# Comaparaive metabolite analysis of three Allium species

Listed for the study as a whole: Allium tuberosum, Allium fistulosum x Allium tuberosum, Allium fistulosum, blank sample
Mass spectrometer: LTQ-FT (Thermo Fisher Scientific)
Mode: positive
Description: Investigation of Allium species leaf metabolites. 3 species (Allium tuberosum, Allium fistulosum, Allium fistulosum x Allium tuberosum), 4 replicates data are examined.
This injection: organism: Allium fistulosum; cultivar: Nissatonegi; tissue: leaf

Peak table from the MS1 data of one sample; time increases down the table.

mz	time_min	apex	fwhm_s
441.573	17.43	1.7e5	12
787.192	17.47	2.2e6	12
814.153	17.47	2.5e5	12
235.181	17.47	2.2e5	10
235.180	17.53	2.2e5	25
444.092	17.60	2.0e5	19
235.180	17.79	1.9e5	19
625.140	17.94	2.2e6	12
652.100	17.94	2.4e5	10
1249.273	17.94	1.8e5	10
381.060	17.94	1.2e5	12
235.180	17.97	2.0e5	5
235.181	17.99	1.9e5	7
611.160	18.05	1.7e5	10
1111.276	18.11	3.0e5	10
656.131	18.18	1.4e5	11
1257.336	18.22	4.9e5	11
773.213	18.29	3.1e6	10
235.180	18.29	2.5e5	33
800.174	18.29	2.1e5	10
644.124	18.29	1.8e5	42
1057.241	18.32	1.4e5	8
1287.347	18.36	7.2e5	12
671.136	18.36	2.2e5	11
1287.849	18.36	1.3e5	8
470.108	18.48	1.5e6	10
217.155	18.48	4.6e5	6
558.106	18.55	1.5e5	17
235.180	18.64	2.3e5	8
575.105	18.74	3.5e5	16
1122.244	18.74	3.3e5	14
1112.310	18.74	1.5e5	16
1149.202	18.74	1.4e5	16
1095.283	18.77	2.3e6	16
235.181	18.77	2.9e5	26
1095.787	18.77	1.8e5	15
376.038	18.81	3.6e5	523
235.181	18.84	2.9e5	16
1095.319	18.84	1.6e5	20
1137.249	18.88	1.8e5	10
